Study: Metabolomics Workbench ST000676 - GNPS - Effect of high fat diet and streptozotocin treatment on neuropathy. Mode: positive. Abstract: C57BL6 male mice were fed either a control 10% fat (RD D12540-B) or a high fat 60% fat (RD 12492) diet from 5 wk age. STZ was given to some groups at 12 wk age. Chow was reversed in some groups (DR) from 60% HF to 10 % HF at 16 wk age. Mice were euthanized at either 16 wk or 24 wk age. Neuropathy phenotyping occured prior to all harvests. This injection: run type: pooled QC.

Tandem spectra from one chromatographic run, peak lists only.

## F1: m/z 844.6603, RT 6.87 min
184.073(11), 786.600(100)

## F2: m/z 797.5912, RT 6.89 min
184.074(49), 185.076(6), 603.532(3), 625.516(9), 749.510(14), 786.601(100), 787.600(17)

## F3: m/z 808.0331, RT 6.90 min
146.981(5), 184.074(46), 185.076(5), 603.533(12), 625.516(58), 749.508(83), 786.598(82), 787.601(100), 788.602(40), 806.000(3)

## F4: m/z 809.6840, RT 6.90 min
125.000(2), 146.982(2), 184.074(100), 604.539(4), 625.517(3), 626.518(17), 749.507(3), 750.512(25), 786.600(10), 787.606(2), 791.639(8), 807.067(4)

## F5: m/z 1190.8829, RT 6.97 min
184.072(8), 625.517(4), 749.495(5), 749.517(4), 774.598(10), 775.600(3), 786.596(85), 787.600(49), 788.607(5), 796.575(5), 808.578(100), 809.583(54), 810.587(7), 1190.878(93)

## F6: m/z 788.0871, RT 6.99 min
125.000(3), 184.073(100), 185.076(20), 186.077(3)

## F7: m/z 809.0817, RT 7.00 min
146.981(2), 184.073(100), 603.539(3), 604.541(3), 625.519(11), 626.520(14), 749.508(10), 750.505(24), 786.594(3), 787.604(3), 791.643(5), 807.074(2), 809.073(3)

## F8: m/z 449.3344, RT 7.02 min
59.063(47), 84.091(2), 449.340(100)

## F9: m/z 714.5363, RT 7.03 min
280.293(1), 293.284(2), 306.287(1), 325.271(1), 337.275(39), 378.277(17), 441.324(2), 460.268(1), 460.288(4), 551.504(3), 573.528(12), 696.524(2), 714.546(100)

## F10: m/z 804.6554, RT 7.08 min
184.073(15), 746.603(100), 804.651(55)

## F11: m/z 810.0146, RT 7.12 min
184.073(100), 185.077(2), 601.516(2), 626.523(2), 651.529(2), 725.503(3), 750.513(4), 762.596(4), 775.520(3), 784.579(26), 785.587(16)

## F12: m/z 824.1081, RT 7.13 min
124.999(2), 184.073(100), 185.076(8), 765.611(5), 812.614(11), 813.622(9), 821.986(3), 824.102(6)

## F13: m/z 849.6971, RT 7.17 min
184.072(12), 762.601(100)

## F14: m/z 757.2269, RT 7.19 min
184.072(98), 615.552(40), 615.573(8), 616.533(8), 616.558(100), 698.521(60), 755.236(53)

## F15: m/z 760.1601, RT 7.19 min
125.000(4), 184.073(100), 185.076(16), 742.629(6), 758.217(3)

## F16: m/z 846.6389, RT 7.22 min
184.073(14), 759.635(2), 788.615(100), 846.644(75)

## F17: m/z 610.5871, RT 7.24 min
59.063(13), 264.266(1), 311.258(1), 312.260(2), 313.265(1), 337.273(1), 338.279(2), 339.281(1), 369.344(1), 534.520(3), 575.493(19), 593.505(2), 610.588(100)

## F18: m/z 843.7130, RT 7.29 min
184.072(15), 785.652(100), 843.703(27)

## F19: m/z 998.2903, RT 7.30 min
223.063(2), 266.998(2), 281.051(7), 297.083(2), 341.017(6), 355.070(21), 371.101(26), 415.037(1), 429.089(18), 445.120(18), 503.106(10), 519.135(4), 963.249(17), 998.287(100)

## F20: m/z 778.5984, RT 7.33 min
294.316(3), 307.299(3), 361.274(20), 387.290(100), 389.305(9), 390.277(4), 392.292(46), 418.309(16), 510.299(7), 579.536(4), 637.556(77), 720.552(2), 760.562(5), 776.103(3)

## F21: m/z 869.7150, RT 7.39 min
184.073(13), 811.669(100), 869.709(24)

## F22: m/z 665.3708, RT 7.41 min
215.143(20), 297.127(12), 335.180(9), 361.099(11), 417.160(8), 511.204(20), 567.267(97), 605.292(9), 605.327(12), 623.300(25), 623.331(100), 630.533(12), 648.541(15), 665.373(93)

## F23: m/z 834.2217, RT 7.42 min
184.074(7), 266.999(3), 281.052(6), 341.018(5), 355.069(24), 371.102(29), 429.087(9), 445.120(11), 650.586(9), 651.585(20), 774.577(11), 775.580(36), 776.616(3), 834.220(100)

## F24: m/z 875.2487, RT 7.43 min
59.063(5), 184.073(100), 185.078(11), 788.615(31), 816.562(4), 816.640(6), 817.645(26), 872.878(4), 875.250(98)

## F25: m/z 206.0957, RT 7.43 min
88.111(6), 102.141(25), 104.992(13), 105.955(10), 119.026(34), 128.956(11), 149.024(29), 150.031(100), 171.095(8), 171.107(4), 189.110(30), 191.147(35)

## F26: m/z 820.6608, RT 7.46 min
184.074(27), 615.566(4), 637.556(10), 679.564(26), 761.544(100), 762.597(93), 774.569(4), 795.645(10), 808.584(4)

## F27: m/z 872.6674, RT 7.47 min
184.074(11), 814.635(100), 872.662(67)

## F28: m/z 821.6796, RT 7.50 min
638.582(56), 762.576(100), 763.599(3)

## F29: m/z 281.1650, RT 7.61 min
121.028(3), 122.032(3), 123.034(4), 149.023(57), 150.027(78), 151.029(100), 205.085(5), 206.090(8), 207.091(18), 281.169(22)

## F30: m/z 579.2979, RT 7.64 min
301.141(100), 579.291(19)

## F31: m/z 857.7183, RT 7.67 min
184.074(14), 799.663(100), 813.679(4), 857.709(41)

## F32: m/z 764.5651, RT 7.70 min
101.110(1), 102.128(6), 184.077(1), 185.075(1), 414.993(1), 495.269(2), 551.329(1), 551.362(1), 579.536(17), 607.394(5), 623.496(2), 663.459(20), 665.459(1), 764.565(100)

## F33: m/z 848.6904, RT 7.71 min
184.073(98), 790.634(100)

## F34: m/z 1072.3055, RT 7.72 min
266.999(1), 281.052(4), 297.083(1), 341.018(5), 355.071(19), 371.102(19), 429.089(13), 445.121(15), 503.108(6), 519.141(3), 577.126(2), 1021.233(1), 1037.273(16), 1072.308(100)

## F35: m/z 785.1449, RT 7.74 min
184.075(100), 185.073(13), 767.629(8)

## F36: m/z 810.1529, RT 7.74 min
184.073(5), 626.586(32), 627.587(48), 750.573(54), 751.581(100), 810.154(5)

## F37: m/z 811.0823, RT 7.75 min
184.074(9), 626.582(12), 627.590(62), 628.589(11), 750.577(11), 751.581(100), 752.588(25), 776.598(3), 787.664(10)

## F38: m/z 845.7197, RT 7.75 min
184.074(14), 787.668(100), 845.717(21)

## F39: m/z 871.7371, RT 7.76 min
184.073(13), 813.683(100), 871.737(19)

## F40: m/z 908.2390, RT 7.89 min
223.064(2), 266.998(2), 281.051(5), 297.082(2), 341.017(5), 355.069(18), 371.101(23), 429.090(10), 445.119(17), 503.104(2), 519.137(2), 521.117(1), 850.667(13), 908.237(100)

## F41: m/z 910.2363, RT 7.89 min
281.050(3), 355.068(7), 356.070(4), 357.066(5), 371.100(10), 372.099(5), 373.099(6), 429.089(3), 431.086(3), 445.119(6), 446.119(3), 447.114(5), 852.678(20), 910.236(100)

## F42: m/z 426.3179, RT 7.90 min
162.947(28), 180.955(4), 222.023(3), 262.269(13), 295.200(4), 354.869(7), 409.286(2), 409.423(2), 417.308(6), 417.325(13), 417.816(8), 417.825(5), 426.318(100)

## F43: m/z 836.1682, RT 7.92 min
652.598(31), 653.602(49), 776.591(46), 777.595(100), 836.166(7)

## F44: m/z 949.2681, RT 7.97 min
59.063(4), 742.543(58), 786.561(4), 786.599(4), 823.628(4), 823.671(5), 824.659(3), 824.682(9), 845.647(84), 845.713(4), 914.557(4), 932.622(3), 940.344(3), 949.266(100)

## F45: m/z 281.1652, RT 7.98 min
121.030(3), 122.031(3), 123.032(3), 149.023(57), 150.027(78), 151.029(100), 205.084(4), 206.089(8), 207.091(18), 281.166(15)

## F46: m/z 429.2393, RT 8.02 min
149.093(9), 163.110(21), 165.090(100), 175.110(6), 177.091(14), 191.110(13), 205.125(29), 219.145(7), 233.159(6), 261.175(6), 373.306(5), 401.342(12), 411.347(10), 429.238(76)

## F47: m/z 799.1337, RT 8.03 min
113.132(7), 149.026(31), 150.029(7), 167.030(16), 184.074(48), 261.157(9), 279.157(16), 391.282(100), 392.292(97), 617.531(7), 739.571(15), 740.528(8), 740.578(50), 740.597(21)

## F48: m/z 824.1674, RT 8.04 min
640.599(34), 641.603(41), 764.592(45), 765.596(100), 822.035(3), 824.163(5)

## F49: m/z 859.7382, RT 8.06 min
184.074(15), 801.681(100)

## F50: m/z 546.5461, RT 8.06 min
89.062(9), 133.085(3), 151.096(35), 177.113(1), 333.295(3), 347.316(7), 359.195(1), 403.221(2), 529.357(8), 529.550(2), 546.546(100)

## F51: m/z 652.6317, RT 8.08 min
59.063(8), 355.285(37), 379.279(14), 381.293(5), 407.317(4), 435.344(9), 463.386(5), 491.407(7), 519.439(5), 547.460(4), 575.500(11), 617.544(11), 634.606(12), 652.629(100)

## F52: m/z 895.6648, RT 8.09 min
301.141(18), 617.509(100), 895.669(38)

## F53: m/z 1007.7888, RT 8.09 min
413.265(65), 617.510(100), 1007.792(69)

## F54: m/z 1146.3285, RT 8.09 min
221.084(2), 281.051(6), 297.082(2), 341.018(6), 355.070(20), 371.102(23), 429.088(19), 445.120(19), 503.107(8), 519.136(5), 577.126(2), 1095.250(3), 1111.288(25), 1146.322(100)

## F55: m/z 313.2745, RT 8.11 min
57.073(5), 69.069(2), 91.055(45), 133.103(2), 149.023(59), 152.069(4), 205.085(16), 212.129(6), 239.075(2), 257.245(7), 263.237(2), 269.032(7), 271.161(2), 313.273(100)

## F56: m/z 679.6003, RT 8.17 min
59.063(21), 60.063(1), 369.352(2), 379.284(3), 380.286(3), 381.298(3), 382.299(2), 518.425(1), 602.528(4), 602.574(2), 603.605(1), 662.537(1), 677.444(1), 679.599(100)

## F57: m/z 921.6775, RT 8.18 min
301.140(10), 643.527(100), 839.692(8), 921.688(42)

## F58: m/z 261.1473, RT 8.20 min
98.976(100), 151.086(21), 158.995(16), 159.005(16), 159.996(42), 160.030(16), 201.059(12)

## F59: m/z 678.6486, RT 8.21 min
59.064(16), 379.287(31), 381.298(40), 383.319(25), 407.309(10), 461.360(18), 545.461(12), 573.514(8), 580.534(17), 601.509(11), 661.463(16), 661.521(13), 661.559(9), 678.644(100)

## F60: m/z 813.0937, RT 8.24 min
184.073(100), 185.079(4), 264.265(6), 650.628(14), 788.596(8), 788.642(5), 810.600(21)

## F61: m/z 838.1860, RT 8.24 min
654.615(35), 655.619(44), 778.608(55), 779.611(100), 838.178(18)

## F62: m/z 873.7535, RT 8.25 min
184.073(11), 815.700(100), 873.752(25)

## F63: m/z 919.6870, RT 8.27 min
654.615(4), 778.608(13), 837.681(78), 919.686(100)

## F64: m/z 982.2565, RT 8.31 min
223.064(1), 266.999(1), 281.051(4), 297.082(2), 341.018(4), 355.070(14), 371.101(19), 429.088(9), 445.120(14), 503.108(2), 519.140(3), 900.683(1), 979.121(1), 982.256(100)

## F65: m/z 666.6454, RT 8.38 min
59.064(3), 282.277(2), 311.300(2), 337.279(5), 369.338(12), 393.300(2), 554.347(2), 590.592(2), 630.595(3), 630.637(3), 631.563(51), 648.631(22), 649.567(5), 666.641(100)

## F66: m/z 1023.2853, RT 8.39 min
59.064(3), 306.278(2), 413.248(2), 413.278(5), 633.482(3), 633.513(12), 835.695(2), 839.694(2), 851.719(4), 963.666(4), 992.120(2), 1006.735(1), 1006.777(5), 1023.284(100)

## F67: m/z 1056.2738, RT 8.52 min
281.047(3), 341.021(4), 355.069(13), 371.098(12), 371.115(4), 429.090(8), 445.120(15), 503.101(4), 519.141(2), 605.567(2), 996.533(1), 1039.769(5), 1039.810(3), 1056.277(100)

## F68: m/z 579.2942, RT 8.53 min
301.141(100), 579.290(21)

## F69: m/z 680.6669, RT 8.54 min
59.063(11), 381.301(11), 383.315(13), 407.315(7), 435.343(4), 463.383(4), 495.267(8), 519.444(3), 551.327(9), 575.502(6), 604.604(4), 607.392(11), 663.455(42), 680.663(100)

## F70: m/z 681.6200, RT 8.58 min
59.063(13), 369.346(8), 370.355(7), 382.296(8), 383.315(23), 384.319(31), 407.313(18), 408.321(29), 496.272(11), 552.344(9), 576.504(39), 608.391(22), 664.456(100), 664.573(8)

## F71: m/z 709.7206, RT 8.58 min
88.112(21), 236.237(1), 430.251(1), 586.571(1), 594.507(1), 604.601(12), 613.879(1), 622.577(1), 622.620(6), 674.553(1), 692.503(1), 707.420(1), 709.716(100)

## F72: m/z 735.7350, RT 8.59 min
59.065(1), 88.113(20), 184.076(1), 262.247(2), 264.271(2), 282.286(1), 339.283(1), 610.282(1), 612.605(1), 630.612(15), 648.625(5), 718.534(1), 733.406(1), 735.731(100)

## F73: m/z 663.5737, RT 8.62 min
161.131(3), 277.215(5), 279.284(3), 295.224(14), 369.349(72), 439.205(5), 477.441(5), 495.263(15), 549.468(3), 551.329(16), 607.392(23), 645.559(3), 645.633(19), 663.564(100)

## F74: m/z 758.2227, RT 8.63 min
147.065(2), 184.074(3), 207.031(1), 221.083(3), 281.051(15), 295.106(1), 326.969(1), 341.016(7), 355.070(5), 415.036(5), 429.089(10), 503.106(13), 741.195(1), 758.221(100)

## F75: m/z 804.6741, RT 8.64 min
184.070(7), 301.139(4), 413.265(93), 414.267(100), 505.394(4), 531.396(4), 531.423(3), 621.483(4), 670.602(6), 703.562(11), 744.552(9), 745.456(4), 745.488(5), 804.668(95)

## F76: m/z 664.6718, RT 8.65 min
59.063(6), 278.279(5), 279.286(7), 369.351(5), 370.357(7), 495.271(3), 496.264(5), 552.327(8), 608.391(10), 628.631(4), 629.533(11), 646.641(41), 647.674(4), 664.664(100)

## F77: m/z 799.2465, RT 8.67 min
59.062(7), 149.023(7), 184.073(5), 261.145(3), 279.157(3), 391.283(26), 392.287(26), 409.317(3), 521.465(2), 571.472(2), 636.605(3), 695.550(3), 781.681(3), 799.251(100)

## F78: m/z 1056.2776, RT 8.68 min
223.063(1), 266.999(1), 281.050(3), 297.083(1), 341.017(3), 355.070(11), 371.101(17), 415.036(1), 429.087(8), 445.119(12), 503.109(2), 519.139(3), 593.159(1), 1056.276(100)

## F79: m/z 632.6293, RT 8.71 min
263.247(1), 263.266(1), 266.281(14), 268.297(3), 284.297(3), 366.375(2), 366.402(1), 597.416(1), 597.564(1), 614.626(22), 614.680(1), 615.492(1), 632.629(100)

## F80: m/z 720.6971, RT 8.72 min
59.064(8), 88.114(4), 335.219(5), 340.290(4), 369.342(20), 369.364(8), 370.365(4), 579.536(74), 605.538(4), 661.528(4), 662.554(4), 703.550(6), 703.580(8), 720.698(100)

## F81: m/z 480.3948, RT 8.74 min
88.113(50), 89.118(24), 90.094(1), 90.118(1), 167.993(9), 281.047(4), 445.365(7), 462.271(3), 480.397(100)

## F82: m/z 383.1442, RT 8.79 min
301.140(100)

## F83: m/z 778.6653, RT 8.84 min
100.113(2), 221.046(7), 237.043(3), 461.295(2), 473.328(12), 489.323(1), 491.339(3), 579.524(1), 725.603(3), 725.634(1), 743.621(47), 760.741(2), 761.633(12), 778.661(100)

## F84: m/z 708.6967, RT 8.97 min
59.063(16), 409.331(12), 411.347(21), 435.347(14), 437.362(4), 463.377(7), 491.410(6), 519.442(4), 521.455(2), 547.469(6), 575.501(18), 603.536(4), 632.633(5), 708.691(100)

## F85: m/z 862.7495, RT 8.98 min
261.219(6), 545.456(10), 547.471(3), 549.486(15), 571.473(7), 573.487(7), 599.506(12), 809.697(5), 827.708(100), 862.742(62)

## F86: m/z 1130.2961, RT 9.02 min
223.062(1), 266.999(1), 281.050(2), 297.082(1), 341.017(2), 355.070(9), 371.101(15), 429.087(7), 445.120(11), 503.107(2), 519.136(3), 1126.693(1), 1130.293(100)

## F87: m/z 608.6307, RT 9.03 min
227.186(1), 268.301(16), 286.309(3), 313.145(1), 340.357(6), 590.619(23), 591.601(1), 608.628(100)

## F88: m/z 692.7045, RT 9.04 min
59.063(3), 301.142(28), 302.144(18), 413.267(65), 414.271(100), 647.459(4), 674.643(3), 692.702(31)

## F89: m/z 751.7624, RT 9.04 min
88.113(16), 102.128(20), 264.268(2), 632.638(9), 634.650(2), 646.643(4), 650.648(8), 664.650(2), 673.509(2), 710.384(60), 711.382(24), 716.631(2), 734.615(2), 751.763(100)

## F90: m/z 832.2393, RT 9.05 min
221.085(6), 266.999(2), 281.051(11), 295.102(2), 341.019(4), 355.071(31), 400.984(1), 415.037(4), 429.088(6), 489.053(1), 503.108(7), 577.127(4), 815.214(2), 832.240(100)

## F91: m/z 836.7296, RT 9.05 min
283.048(18), 355.071(27), 356.073(34), 357.069(61), 358.067(44), 359.068(22), 523.475(41), 545.454(25), 549.487(15), 563.464(19), 591.501(23), 672.629(20), 777.581(14), 801.701(100)
